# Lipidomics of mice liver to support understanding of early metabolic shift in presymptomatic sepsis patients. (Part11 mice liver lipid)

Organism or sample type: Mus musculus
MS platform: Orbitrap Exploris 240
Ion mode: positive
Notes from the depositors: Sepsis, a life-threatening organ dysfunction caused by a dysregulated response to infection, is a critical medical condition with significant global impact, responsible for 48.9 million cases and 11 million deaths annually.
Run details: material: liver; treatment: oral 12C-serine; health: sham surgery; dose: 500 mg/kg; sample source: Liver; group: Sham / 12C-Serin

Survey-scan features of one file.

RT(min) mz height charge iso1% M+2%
3.73 429.089 4.2e6 - - -
3.73 299.062 3.3e6 - - -
3.74 758.276 1.6e7 - - -
3.74 686.187 9.2e6 - - -
3.74 729.225 3.1e6 - - -
3.74 703.110 2.7e6 - - -
3.75 593.158 1.2e7 1 43 28
3.77 633.151 3.0e6 1 37 36
3.78 628.194 5.0e6 - - -
3.78 656.227 3.6e6 1 44 36
3.78 629.195 3.4e6 - - -
3.91 338.342 7.0e6 1 25 3
3.94 688.162 3.8e6 1 61 47
4.11 667.176 5.0e6 1 67 50
4.14 596.223 7.7e7 1 54 36
4.14 519.139 1.0e7 1 46 30
4.14 624.254 5.3e6 1 57 38
4.34 762.180 1.7e7 1 71 56
4.37 790.212 4.0e6 1 73 56
4.44 552.197 2.0e7 1 52 35
4.45 371.101 3.6e6 1 30 18
4.49 822.482 3.5e6 1 54 22
4.49 801.552 3.1e6 1 52 17
4.55 612.163 5.8e7 1 58 43
4.55 595.137 2.8e6 1 57 43
4.71 552.197 9.3e6 1 44 31
4.72 445.120 3.4e6 1 33 -
4.73 804.264 6.4e7 1 72 59
4.73 355.070 3.9e6 1 28 -
4.73 790.248 3.2e6 1 44 52
4.74 203.086 5.6e6 - - -
4.74 803.244 3.0e6 - - -
4.75 776.232 1.1e9 1 72 59
4.75 202.078 2.1e7 1 11 -
4.75 832.295 1.9e7 - - -
4.75 741.195 1.4e7 1 69 73
4.75 818.280 1.1e7 1 70 63
4.75 797.161 1.1e7 - - -
4.75 781.186 5.6e6 1 62 62
4.75 371.101 4.2e6 1 29 -
4.75 299.062 3.3e6 - - -
4.75 828.553 3.1e6 1 54 -
4.76 833.295 1.6e7 1 71 32
4.76 798.162 9.3e6 1 78 48
4.76 778.156 4.5e6 - - -
4.79 670.467 5.6e6 1 52 -
4.79 726.530 5.6e6 1 54 -
4.84 552.197 4.0e6 1 52 35
4.91 762.180 3.0e7 1 73 59
4.92 790.211 3.8e6 1 70 60
5.00 568.457 3.1e6 1 36 11
5.06 804.554 6.6e6 1 52 15
5.16 778.538 3.8e6 1 49 -
5.24 686.182 3.2e6 1 60 47
5.25 780.554 2.3e7 1 48 12
5.29 762.180 1.9e7 1 75 57
5.29 790.211 1.2e7 1 68 56
5.29 804.226 3.0e6 1 66 59
5.34 804.553 3.5e7 1 50 14
5.36 854.569 2.0e7 1 54 17
5.41 670.242 8.3e7 1 61 45
5.41 698.274 3.0e6 1 71 50
5.52 754.538 4.5e6 1 47 14
5.52 876.560 4.0e6 1 53 17
5.53 790.212 3.6e6 1 74 59
5.54 762.180 4.8e6 1 68 57
5.66 912.197 3.0e6 1 74 78
5.68 830.569 1.0e8 1 54 15
5.68 852.553 5.7e6 1 57 -
5.69 902.575 5.6e6 1 55 18
5.71 780.554 6.3e7 1 50 15
5.71 762.507 1.0e7 1 52 13
5.71 802.535 3.1e6 1 52 -
5.72 742.245 3.3e6 1 69 51
5.73 686.182 3.9e7 1 64 48
5.73 730.538 1.7e7 1 49 12
5.78 804.553 8.0e6 1 53 -
5.82 912.197 4.1e6 1 85 75
5.86 626.215 2.9e7 1 61 43
5.92 792.553 5.7e6 1 51 16
5.95 762.180 5.3e6 1 68 55
5.96 756.554 1.2e8 1 47 12
5.96 778.536 5.3e6 1 45 -
6.05 828.551 1.2e7 1 55 -
6.05 856.585 4.0e6 1 51 16
6.05 844.525 3.2e6 1 54 33
6.06 806.569 2.3e8 1 51 14
6.06 788.522 1.2e7 1 51 14
6.07 780.554 4.0e7 1 47 13
6.07 702.214 4.8e6 1 60 49
6.09 818.569 4.6e6 1 66 18
6.13 815.214 6.4e6 1 78 57
6.14 906.313 1.8e7 1 92 75
6.14 202.078 1.4e7 1 10 -
6.14 738.507 1.1e7 1 45 12
6.14 203.086 2.9e6 - - -
6.15 850.251 7.1e8 1 81 69
6.15 878.282 5.4e7 1 80 68
6.15 892.298 1.0e7 1 74 66
6.15 871.180 5.8e6 1 78 79
